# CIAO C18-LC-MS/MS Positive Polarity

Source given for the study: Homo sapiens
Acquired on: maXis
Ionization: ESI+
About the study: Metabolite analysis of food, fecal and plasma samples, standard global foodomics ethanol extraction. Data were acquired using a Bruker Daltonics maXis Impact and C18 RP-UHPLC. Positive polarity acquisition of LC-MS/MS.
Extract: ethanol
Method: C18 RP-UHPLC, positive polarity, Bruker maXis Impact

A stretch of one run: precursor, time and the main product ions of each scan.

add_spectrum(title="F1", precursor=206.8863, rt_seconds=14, ms2={92.049: 278, 107.050: 325, 107.074: 605, 108.078: 351, 110.059: 416, 117.056: 282, 118.065: 280, 120.082: 751, 122.061: 605, 122.925: 311, 133.083: 329, 134.060: 694, 142.087: 396, 145.088: 384, 148.077: 793, 150.090: 1000, 162.092: 396, 163.087: 689, 163.969: 305, 174.090: 400, 188.099: 422, 205.105: 607})

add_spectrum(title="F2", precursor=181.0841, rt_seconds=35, ms2={72.938: 55, 79.056: 117, 91.055: 152, 96.996: 43, 97.969: 123, 103.054: 82, 105.070: 103, 118.065: 216, 119.073: 623, 120.076: 188, 122.061: 78, 123.080: 320, 134.097: 1000, 135.097: 74, 138.001: 227, 139.087: 64, 165.012: 164, 166.023: 104})

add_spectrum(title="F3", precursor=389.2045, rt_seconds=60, ms2={84.047: 79, 134.106: 43, 139.005: 50, 146.092: 48, 149.023: 55, 166.093: 47, 188.071: 155, 213.020: 43, 233.087: 43, 389.204: 1000})

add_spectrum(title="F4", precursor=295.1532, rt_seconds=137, ms2={91.055: 525, 94.066: 417, 95.086: 444, 101.059: 296, 110.072: 300, 119.089: 357, 123.040: 354, 123.081: 552, 124.085: 327, 136.082: 458, 137.098: 421, 154.091: 303, 164.082: 498, 171.113: 710, 179.068: 444, 195.110: 377, 237.112: 909, 238.118: 320, 277.147: 320, 281.160: 391, 293.143: 377, 295.151: 1000})

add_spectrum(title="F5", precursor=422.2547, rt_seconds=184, ms2={100.043: 57, 124.041: 95, 142.051: 275, 145.102: 57, 203.109: 56, 206.125: 51, 235.088: 58, 235.133: 60, 237.111: 67, 245.074: 71, 249.165: 73, 251.131: 78, 263.101: 51, 281.187: 60, 299.125: 49, 422.255: 1000})

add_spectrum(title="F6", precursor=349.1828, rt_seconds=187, ms2={95.086: 52, 97.063: 27, 101.061: 27, 116.072: 30, 121.067: 44, 121.098: 30, 131.060: 34, 131.086: 29, 133.102: 33, 146.097: 37, 163.075: 32, 181.086: 46, 198.081: 38, 231.113: 79, 233.150: 29, 253.099: 36, 293.135: 28, 293.178: 27, 347.189: 56, 349.183: 1000})

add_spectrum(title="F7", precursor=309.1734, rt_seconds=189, ms2={105.070: 60, 109.076: 145, 111.044: 112, 112.040: 68, 123.040: 56, 123.081: 196, 139.038: 210, 147.092: 174, 149.070: 98, 165.104: 67, 175.091: 56, 180.106: 61, 181.052: 61, 193.097: 359, 207.119: 57, 209.128: 1000, 210.133: 82, 211.108: 89, 251.088: 58, 251.127: 83, 293.156: 105, 307.151: 133})

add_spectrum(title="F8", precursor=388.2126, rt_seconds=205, ms2={113.059: 57, 115.054: 55, 116.068: 58, 123.079: 81, 127.041: 68, 136.076: 73, 147.093: 57, 173.096: 70, 175.075: 90, 183.062: 57, 194.084: 66, 199.110: 75, 201.041: 57, 206.117: 56, 221.084: 71, 241.081: 60, 251.145: 187, 265.150: 70, 370.199: 66, 388.213: 1000})

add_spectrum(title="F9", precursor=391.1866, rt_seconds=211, ms2={123.081: 96, 139.009: 67, 156.087: 51, 163.037: 64, 164.074: 68, 167.080: 71, 189.101: 49, 221.096: 64, 246.142: 55, 249.161: 49, 273.124: 314, 274.121: 68, 275.139: 199, 291.136: 217, 293.097: 64, 293.156: 51, 333.274: 58, 389.173: 51, 389.246: 62, 389.301: 68, 391.187: 1000})

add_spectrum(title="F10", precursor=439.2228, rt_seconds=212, ms2={96.082: 18, 124.076: 112, 125.079: 28, 138.091: 68, 152.072: 19, 209.078: 23, 223.094: 18, 242.119: 160, 243.125: 279, 244.134: 63, 253.109: 19, 267.119: 36, 269.129: 18, 298.142: 110, 299.130: 27, 301.129: 21, 302.139: 40, 316.155: 1000, 317.160: 164, 337.172: 19, 437.236: 372, 439.223: 231})

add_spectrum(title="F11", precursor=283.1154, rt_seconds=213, ms2={106.065: 29, 107.075: 116, 108.080: 35, 119.086: 24, 122.061: 136, 123.082: 28, 136.076: 1000, 137.079: 58, 137.096: 35, 139.006: 21, 159.117: 23, 181.062: 29, 185.065: 51, 190.045: 42, 204.063: 23, 205.071: 620, 206.073: 91, 206.118: 20, 220.057: 65, 239.176: 22, 264.090: 26, 281.134: 24})

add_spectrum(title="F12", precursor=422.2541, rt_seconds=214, ms2={96.044: 17, 105.072: 18, 124.039: 185, 125.045: 18, 138.057: 31, 142.050: 308, 143.052: 39, 151.114: 21, 157.101: 19, 199.111: 18, 207.099: 23, 213.167: 19, 225.166: 20, 239.125: 17, 251.084: 17, 251.132: 32, 267.113: 17, 280.114: 18, 309.185: 25, 321.137: 20, 420.234: 34, 422.254: 1000})

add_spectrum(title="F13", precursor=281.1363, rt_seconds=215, ms2={95.061: 32, 105.072: 47, 106.071: 32, 107.074: 223, 109.102: 32, 120.078: 38, 121.063: 32, 122.060: 264, 123.080: 64, 135.076: 34, 136.076: 1000, 147.078: 40, 159.119: 41, 167.080: 49, 185.065: 48, 190.050: 39, 201.043: 32, 205.071: 750, 220.058: 85, 222.080: 39, 223.092: 43, 279.119: 38})

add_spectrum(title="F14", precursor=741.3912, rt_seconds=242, ms2={137.058: 16, 155.070: 12, 209.079: 18, 255.116: 12, 303.171: 17, 323.155: 15, 348.188: 11, 366.197: 47, 367.200: 15, 385.180: 11, 411.159: 12, 510.288: 19, 511.295: 14, 532.282: 40, 533.274: 15, 548.187: 38, 549.186: 12, 550.188: 25, 556.155: 18, 570.177: 18, 571.164: 18, 741.392: 1000})

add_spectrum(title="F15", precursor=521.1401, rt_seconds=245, ms2={153.049: 229, 155.002: 231, 155.065: 111, 181.045: 73, 185.094: 101, 251.087: 73, 276.119: 137, 278.098: 412, 279.085: 130, 296.109: 718, 297.112: 108, 321.141: 1000, 322.088: 151, 322.141: 183, 339.151: 892, 340.154: 148, 349.135: 131, 365.130: 140, 478.098: 294, 479.100: 73, 480.095: 114, 521.140: 183})

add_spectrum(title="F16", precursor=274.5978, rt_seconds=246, ms2={96.083: 67, 111.996: 212, 112.997: 43, 113.995: 51, 122.062: 45, 129.022: 57, 130.008: 91, 132.002: 77, 135.057: 67, 139.007: 70, 152.108: 169, 153.050: 172, 155.002: 1000, 156.006: 125, 156.998: 203, 166.023: 56, 177.053: 72, 195.114: 54, 205.079: 171, 232.093: 66, 233.076: 89, 236.039: 122})

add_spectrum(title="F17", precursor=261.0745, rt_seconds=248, ms2={76.020: 24, 96.081: 91, 111.996: 204, 112.023: 108, 113.993: 91, 122.061: 64, 124.077: 44, 129.022: 44, 130.006: 172, 132.003: 30, 138.038: 27, 142.089: 59, 153.049: 81, 155.002: 1000, 156.005: 62, 156.999: 263, 158.004: 20, 177.051: 39, 185.094: 221, 205.081: 102, 233.075: 40, 251.085: 65})

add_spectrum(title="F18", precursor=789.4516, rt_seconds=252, ms2={123.044: 12, 197.081: 9, 209.082: 14, 211.096: 8, 222.050: 7, 253.084: 8, 297.133: 10, 337.157: 7, 341.162: 7, 397.189: 8, 399.208: 8, 401.172: 11, 403.198: 10, 415.198: 28, 419.194: 8, 453.174: 7, 474.237: 9, 477.226: 7, 487.211: 7, 532.272: 8, 786.429: 9, 789.452: 1000})

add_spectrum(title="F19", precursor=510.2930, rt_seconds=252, ms2={128.071: 101, 161.135: 98, 180.106: 100, 209.081: 83, 237.110: 83, 253.140: 89, 255.212: 82, 267.123: 196, 269.141: 135, 278.143: 90, 281.148: 63, 295.118: 125, 325.169: 60, 353.180: 65, 388.191: 57, 412.326: 1000, 413.329: 362, 414.331: 116, 430.336: 423, 431.337: 156, 490.365: 132, 510.291: 617})

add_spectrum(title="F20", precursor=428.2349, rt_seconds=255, ms2={89.062: 104, 123.044: 34, 133.089: 135, 165.091: 34, 166.089: 31, 177.114: 42, 181.085: 51, 189.046: 48, 193.099: 34, 196.090: 31, 209.082: 50, 233.071: 52, 240.109: 37, 251.083: 35, 267.123: 48, 277.096: 41, 403.211: 31, 403.713: 37, 425.227: 116, 425.726: 111, 426.224: 58, 428.235: 1000})

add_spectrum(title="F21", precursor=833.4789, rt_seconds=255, ms2={125.064: 7, 133.087: 13, 209.083: 13, 283.120: 7, 311.152: 8, 339.108: 8, 345.159: 8, 387.192: 7, 399.203: 7, 413.184: 12, 415.196: 11, 418.234: 8, 457.203: 11, 477.240: 8, 485.238: 11, 487.232: 9, 489.227: 15, 505.233: 8, 830.455: 12, 831.361: 10, 833.480: 1000})

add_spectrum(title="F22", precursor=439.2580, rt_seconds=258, ms2={87.046: 79, 89.061: 681, 111.075: 74, 123.044: 138, 133.088: 1000, 142.051: 76, 144.077: 186, 155.102: 83, 177.114: 433, 180.106: 84, 208.101: 62, 209.083: 99, 221.139: 114, 226.127: 58, 253.109: 80, 267.124: 206, 293.142: 59, 295.147: 62, 317.154: 87, 349.183: 60, 436.236: 439, 437.239: 260})

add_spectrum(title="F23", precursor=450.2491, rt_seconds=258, ms2={89.060: 48, 133.088: 70, 135.057: 83, 177.116: 39, 180.106: 68, 204.068: 32, 205.075: 67, 209.085: 31, 236.038: 268, 237.037: 48, 267.124: 36, 277.100: 28, 336.098: 47, 337.109: 33, 370.087: 198, 371.091: 35, 447.086: 30, 447.241: 115, 447.743: 66, 448.087: 44, 448.242: 68, 450.248: 1000})

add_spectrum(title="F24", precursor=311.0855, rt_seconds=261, ms2={65.041: 12, 92.051: 186, 93.056: 19, 108.046: 371, 109.049: 23, 124.052: 11, 125.060: 11, 127.052: 37, 141.056: 43, 154.064: 106, 155.071: 69, 156.014: 322, 156.079: 1000, 157.017: 20, 157.051: 15, 157.082: 66, 173.061: 87, 218.026: 92, 230.083: 49, 245.107: 98, 246.110: 12, 311.085: 144})

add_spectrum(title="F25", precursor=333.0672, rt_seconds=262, ms2={138.094: 136, 164.108: 91, 179.118: 58, 192.104: 66, 207.118: 123, 208.122: 78, 210.117: 81, 215.113: 62, 219.117: 65, 226.076: 77, 228.096: 73, 229.137: 245, 241.101: 109, 242.107: 67, 243.113: 131, 257.132: 1000, 258.135: 161, 277.146: 72, 285.126: 164, 286.128: 83, 303.142: 108, 333.065: 105})

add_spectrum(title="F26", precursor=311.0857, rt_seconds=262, ms2={92.051: 192, 93.056: 15, 108.046: 363, 109.050: 21, 124.052: 14, 126.068: 15, 127.052: 36, 141.056: 36, 154.064: 96, 155.070: 63, 156.014: 341, 156.079: 1000, 157.017: 31, 157.051: 18, 157.082: 64, 173.062: 90, 174.066: 13, 218.026: 79, 230.084: 42, 245.107: 111, 246.110: 14, 311.086: 141})

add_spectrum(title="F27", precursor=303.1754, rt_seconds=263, ms2={96.082: 26, 110.101: 13, 120.083: 119, 121.090: 74, 124.078: 308, 125.081: 15, 134.099: 34, 136.112: 19, 138.094: 143, 139.096: 16, 162.094: 47, 180.105: 1000, 181.108: 92, 182.107: 10, 212.112: 12, 229.099: 11, 229.138: 28, 243.116: 11, 257.133: 47, 285.125: 18})

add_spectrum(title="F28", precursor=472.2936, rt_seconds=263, ms2={73.030: 273, 80.057: 139, 87.046: 154, 89.062: 902, 102.069: 386, 124.082: 292, 133.088: 1000, 134.091: 132, 137.058: 92, 166.089: 89, 177.115: 206, 179.105: 80, 180.106: 150, 209.083: 177, 267.121: 101, 269.138: 82, 331.134: 89, 343.172: 92, 344.177: 363, 345.181: 552, 346.185: 178, 469.258: 206})

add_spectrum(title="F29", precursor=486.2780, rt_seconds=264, ms2={89.061: 165, 110.072: 51, 133.089: 130, 138.093: 79, 166.091: 78, 168.069: 76, 177.116: 107, 178.100: 90, 180.106: 94, 182.094: 276, 184.111: 55, 196.111: 577, 197.115: 63, 209.082: 81, 345.150: 101, 346.153: 60, 349.146: 161, 360.184: 79, 361.193: 1000, 362.198: 249, 484.307: 100, 486.277: 209})

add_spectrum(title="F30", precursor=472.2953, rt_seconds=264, ms2={73.030: 148, 89.062: 508, 102.070: 88, 110.074: 86, 123.043: 109, 124.083: 141, 133.088: 322, 156.080: 114, 177.115: 86, 180.104: 80, 181.084: 101, 209.082: 131, 267.125: 175, 285.163: 115, 286.166: 199, 325.166: 82, 343.170: 98, 344.178: 558, 345.182: 1000, 346.186: 211, 469.260: 153, 470.330: 213})

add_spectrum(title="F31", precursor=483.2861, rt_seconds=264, ms2={89.061: 84, 133.088: 133, 138.095: 32, 156.080: 33, 164.084: 70, 166.089: 63, 168.069: 54, 177.115: 60, 178.101: 121, 180.105: 100, 182.095: 322, 184.112: 70, 196.111: 435, 286.112: 33, 290.192: 47, 345.152: 127, 349.146: 71, 358.195: 148, 359.197: 32, 361.193: 1000, 362.196: 139, 480.294: 30})

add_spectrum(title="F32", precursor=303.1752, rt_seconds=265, ms2={110.100: 24, 120.083: 124, 121.090: 66, 123.079: 16, 124.078: 328, 125.079: 17, 134.099: 69, 136.113: 21, 138.095: 114, 139.010: 21, 148.078: 56, 149.080: 31, 162.093: 39, 179.098: 21, 180.105: 1000, 181.110: 91, 212.108: 29, 213.109: 18, 228.093: 19, 229.136: 21, 243.117: 21, 257.132: 51})

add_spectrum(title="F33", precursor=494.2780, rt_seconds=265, ms2={89.062: 138, 102.069: 47, 123.044: 59, 133.088: 157, 137.061: 36, 177.113: 70, 180.105: 44, 237.113: 35, 267.126: 66, 274.195: 60, 295.118: 39, 374.189: 158, 396.333: 160, 397.336: 40, 398.347: 911, 399.353: 205, 412.328: 34, 464.295: 72, 491.268: 56, 491.770: 43, 492.270: 43, 494.279: 1000})

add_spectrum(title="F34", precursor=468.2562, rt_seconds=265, ms2={110.073: 12, 145.103: 15, 156.079: 19, 191.112: 21, 257.171: 29, 258.172: 49, 272.169: 85, 273.173: 123, 274.190: 16, 285.164: 30, 286.197: 12, 287.199: 26, 343.172: 41, 344.179: 225, 345.182: 66, 463.286: 78, 464.296: 43, 465.301: 1000, 466.304: 295, 468.256: 24})

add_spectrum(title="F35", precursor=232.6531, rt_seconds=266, ms2={91.056: 161, 96.083: 70, 103.056: 66, 105.072: 325, 115.057: 76, 117.072: 440, 119.063: 87, 119.088: 114, 121.067: 202, 129.072: 62, 130.080: 112, 131.088: 467, 133.079: 89, 145.104: 1000, 146.111: 344, 147.118: 84, 185.111: 451, 186.128: 70, 191.118: 658, 192.122: 79, 202.138: 192, 217.138: 65})

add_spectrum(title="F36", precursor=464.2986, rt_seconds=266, ms2={96.082: 9, 133.079: 14, 145.104: 15, 185.111: 8, 191.113: 24, 246.154: 5, 257.170: 69, 258.173: 13, 272.170: 191, 273.173: 37, 274.195: 13, 286.196: 34, 287.200: 9, 344.179: 8, 462.283: 72, 464.298: 1000})

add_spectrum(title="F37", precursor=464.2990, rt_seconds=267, ms2={96.082: 6, 133.079: 15, 145.104: 14, 185.111: 8, 191.113: 28, 246.154: 6, 257.170: 80, 258.173: 12, 272.170: 215, 273.173: 41, 274.195: 15, 286.196: 43, 287.200: 10, 462.284: 74, 464.299: 1000})

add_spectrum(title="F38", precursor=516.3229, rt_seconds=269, ms2={73.031: 122, 80.057: 188, 89.063: 766, 101.063: 169, 102.070: 270, 123.044: 74, 124.083: 119, 133.089: 803, 146.096: 82, 177.116: 195, 180.107: 110, 267.126: 89, 373.182: 1000, 374.185: 348, 391.194: 429, 392.198: 106, 396.330: 90, 397.335: 193, 415.345: 151, 464.302: 109, 495.303: 200, 498.267: 98})

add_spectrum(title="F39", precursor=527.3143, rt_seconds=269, ms2={89.063: 783, 90.065: 76, 124.078: 73, 133.089: 1000, 144.080: 83, 161.137: 78, 166.094: 180, 177.116: 541, 180.107: 113, 193.088: 76, 221.140: 103, 255.214: 96, 303.176: 78, 341.154: 104, 353.183: 195, 357.196: 74, 412.327: 297, 464.298: 139, 481.273: 77, 510.295: 217, 511.302: 102, 525.284: 82})

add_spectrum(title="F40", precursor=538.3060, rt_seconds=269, ms2={89.062: 37, 133.089: 69, 144.080: 21, 166.090: 19, 177.117: 34, 180.103: 8, 209.081: 9, 221.119: 10, 221.143: 13, 237.115: 8, 253.147: 9, 267.125: 9, 295.122: 12, 324.159: 8, 414.135: 11, 438.273: 34, 456.282: 14, 464.302: 16, 535.295: 44, 535.797: 22, 536.296: 21, 538.306: 1000})

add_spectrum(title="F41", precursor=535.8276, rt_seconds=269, ms2={89.062: 689, 133.089: 1000, 144.080: 242, 166.094: 256, 177.117: 648, 180.104: 312, 181.085: 210, 191.112: 157, 195.104: 158, 221.141: 241, 255.124: 162, 281.142: 171, 295.121: 181, 295.157: 187, 321.134: 187, 323.150: 205, 414.130: 169, 438.278: 302, 456.283: 189, 464.301: 239, 516.286: 372, 517.289: 158})

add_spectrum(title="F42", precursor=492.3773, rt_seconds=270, ms2={100.077: 12, 123.046: 11, 128.073: 161, 137.062: 12, 140.110: 12, 147.119: 11, 156.106: 14, 158.121: 12, 161.137: 17, 209.081: 10, 274.196: 12, 281.235: 15, 299.241: 23, 396.335: 45, 397.339: 18, 414.344: 18, 456.359: 13, 474.367: 1000, 475.371: 323, 476.374: 58})

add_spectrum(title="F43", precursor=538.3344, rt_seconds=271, ms2={73.031: 121, 80.057: 188, 87.046: 67, 89.062: 615, 102.070: 351, 111.076: 52, 124.084: 295, 133.088: 1000, 134.093: 57, 146.097: 101, 155.104: 126, 177.115: 416, 180.106: 62, 221.142: 80, 237.115: 55, 267.122: 54, 293.143: 51, 309.135: 47, 413.236: 41, 464.305: 52, 535.294: 63, 536.288: 42})

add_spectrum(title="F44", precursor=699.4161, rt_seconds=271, ms2={87.047: 150, 89.062: 538, 97.067: 75, 113.062: 82, 133.088: 1000, 137.060: 186, 139.075: 110, 155.071: 90, 177.115: 423, 195.129: 73, 239.153: 66, 243.132: 121, 287.155: 99, 305.164: 65, 325.175: 71, 327.203: 72, 450.176: 355, 451.184: 65, 573.252: 131, 574.257: 66, 696.384: 252, 696.894: 131})

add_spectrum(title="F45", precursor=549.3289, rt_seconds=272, ms2={80.058: 80, 89.061: 798, 123.044: 204, 124.083: 121, 133.089: 1000, 134.092: 87, 137.062: 104, 144.080: 193, 166.095: 112, 177.115: 362, 180.106: 91, 181.089: 134, 197.085: 100, 209.082: 107, 221.143: 126, 255.125: 132, 281.139: 94, 295.118: 128, 295.158: 91, 301.159: 90, 494.014: 86, 532.278: 82})

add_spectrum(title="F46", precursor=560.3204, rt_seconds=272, ms2={89.062: 85, 102.071: 14, 124.087: 15, 133.089: 102, 137.060: 14, 166.091: 20, 177.116: 36, 197.081: 19, 209.084: 26, 223.098: 13, 255.122: 15, 267.128: 14, 283.123: 14, 303.171: 13, 415.158: 29, 433.168: 24, 434.174: 13, 557.309: 40, 557.811: 22, 558.313: 28, 558.811: 15, 560.320: 1000})

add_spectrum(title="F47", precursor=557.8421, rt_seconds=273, ms2={73.031: 131, 80.057: 73, 87.046: 118, 89.062: 735, 102.070: 329, 123.083: 60, 124.084: 257, 133.089: 1000, 134.092: 103, 146.099: 76, 155.103: 70, 165.057: 65, 177.116: 356, 181.088: 60, 197.085: 93, 209.084: 84, 221.143: 87, 255.128: 68, 311.153: 72, 415.155: 64, 433.163: 70, 436.205: 60})

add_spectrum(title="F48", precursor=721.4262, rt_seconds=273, ms2={87.047: 190, 89.062: 585, 95.052: 115, 111.046: 107, 133.089: 1000, 134.092: 96, 137.062: 176, 155.074: 122, 177.116: 510, 180.105: 98, 195.128: 93, 243.129: 105, 283.183: 105, 287.153: 103, 331.182: 95, 472.162: 106, 472.218: 782, 473.218: 163, 481.274: 133, 595.283: 100, 718.393: 304, 718.900: 159})

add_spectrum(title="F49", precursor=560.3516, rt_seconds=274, ms2={73.031: 125, 80.056: 125, 87.046: 110, 89.062: 653, 90.065: 57, 102.070: 288, 111.075: 58, 124.083: 227, 131.073: 70, 133.089: 1000, 134.091: 74, 146.098: 102, 155.102: 100, 177.117: 331, 180.106: 75, 181.086: 50, 197.082: 51, 209.083: 52, 223.100: 50, 267.125: 56, 415.164: 60, 557.306: 54})

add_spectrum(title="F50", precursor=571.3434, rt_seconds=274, ms2={73.031: 58, 89.062: 742, 124.085: 56, 133.089: 1000, 134.095: 80, 144.079: 292, 155.103: 74, 166.094: 193, 177.116: 430, 178.122: 73, 180.105: 92, 181.087: 70, 188.106: 99, 199.099: 77, 209.080: 104, 221.143: 178, 309.197: 55, 311.154: 89, 325.171: 60, 479.256: 73, 568.311: 69, 569.325: 59})

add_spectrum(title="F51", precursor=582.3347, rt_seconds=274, ms2={89.062: 26, 123.046: 9, 133.090: 68, 137.058: 9, 144.081: 13, 166.094: 17, 177.116: 37, 178.118: 9, 180.105: 8, 197.082: 9, 209.083: 7, 267.123: 7, 281.142: 6, 295.157: 9, 297.133: 8, 303.173: 7, 311.156: 8, 558.034: 12, 579.327: 37, 579.824: 35, 580.327: 26, 582.334: 1000})

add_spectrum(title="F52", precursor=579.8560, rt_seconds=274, ms2={89.062: 721, 102.070: 123, 123.045: 228, 124.084: 143, 133.089: 1000, 144.081: 556, 165.058: 116, 166.094: 225, 175.099: 144, 177.117: 779, 180.107: 126, 188.104: 111, 209.084: 150, 221.144: 161, 267.126: 146, 295.120: 120, 309.174: 111, 329.159: 127, 464.302: 121, 557.319: 111, 577.304: 137, 577.356: 131})

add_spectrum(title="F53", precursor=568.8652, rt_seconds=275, ms2={80.058: 94, 89.062: 711, 102.070: 195, 113.063: 89, 123.046: 100, 124.083: 121, 133.090: 1000, 137.061: 133, 144.080: 233, 166.092: 172, 177.117: 338, 180.107: 241, 197.086: 98, 209.086: 107, 221.144: 145, 267.124: 100, 271.122: 88, 295.124: 120, 311.155: 123, 323.152: 173, 329.166: 91, 567.309: 321})

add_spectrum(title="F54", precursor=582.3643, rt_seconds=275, ms2={73.032: 173, 80.057: 115, 87.046: 107, 89.062: 820, 90.065: 52, 102.070: 298, 113.063: 49, 115.078: 46, 117.095: 49, 123.084: 44, 124.084: 256, 131.073: 65, 133.089: 1000, 134.093: 52, 144.080: 49, 146.098: 90, 155.102: 95, 177.116: 413, 221.144: 67, 293.142: 45, 558.030: 44, 579.326: 98})

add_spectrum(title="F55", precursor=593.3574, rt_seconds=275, ms2={89.062: 360, 102.070: 51, 122.067: 32, 123.044: 30, 131.073: 48, 133.089: 627, 134.092: 38, 144.080: 175, 155.103: 33, 166.094: 127, 177.116: 265, 178.121: 35, 188.108: 35, 221.144: 134, 265.170: 30, 343.173: 1000, 344.177: 236, 345.181: 49, 466.245: 105, 467.251: 99, 468.249: 48, 591.329: 241})

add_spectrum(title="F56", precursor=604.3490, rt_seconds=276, ms2={89.062: 28, 90.066: 5, 133.089: 43, 144.080: 29, 166.094: 19, 177.116: 24, 180.106: 7, 188.110: 6, 221.143: 8, 283.122: 6, 287.152: 6, 359.166: 5, 462.213: 9, 463.219: 9, 464.227: 13, 601.337: 43, 601.840: 26, 602.342: 14, 604.348: 1000})

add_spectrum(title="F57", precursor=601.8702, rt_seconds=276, ms2={89.062: 614, 102.071: 105, 131.074: 80, 133.089: 1000, 134.092: 109, 137.060: 112, 144.081: 471, 166.094: 245, 177.116: 643, 188.106: 103, 197.084: 159, 209.084: 196, 221.144: 158, 232.135: 73, 243.124: 68, 265.168: 71, 267.125: 84, 287.147: 88, 329.162: 95, 341.167: 115, 462.217: 74, 464.229: 147})

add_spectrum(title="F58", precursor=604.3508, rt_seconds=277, ms2={73.031: 23, 80.057: 26, 87.046: 42, 89.062: 234, 102.070: 90, 111.074: 18, 115.079: 19, 124.084: 124, 131.074: 31, 133.089: 348, 144.080: 22, 146.097: 24, 155.102: 45, 177.117: 147, 180.105: 34, 181.089: 19, 209.082: 19, 221.145: 19, 464.229: 27, 601.339: 30, 601.845: 29, 604.349: 1000})

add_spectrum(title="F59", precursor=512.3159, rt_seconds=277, ms2={89.062: 70, 112.081: 73, 123.044: 46, 133.090: 59, 140.109: 44, 180.105: 52, 209.083: 45, 223.098: 48, 255.216: 76, 267.127: 94, 353.187: 80, 396.336: 1000, 397.339: 280, 398.341: 61, 412.328: 63, 414.346: 511, 415.350: 173, 432.357: 50, 494.305: 785, 495.309: 216, 496.307: 69, 512.316: 198})

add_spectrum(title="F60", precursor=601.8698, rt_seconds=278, ms2={80.057: 167, 87.046: 121, 89.062: 561, 102.070: 266, 124.084: 232, 131.073: 65, 133.089: 1000, 134.095: 36, 144.081: 64, 146.098: 85, 155.103: 126, 166.096: 43, 177.117: 339, 178.120: 44, 180.108: 43, 209.085: 48, 221.145: 58, 237.116: 37, 265.168: 37, 297.128: 42, 323.155: 39, 325.169: 43})
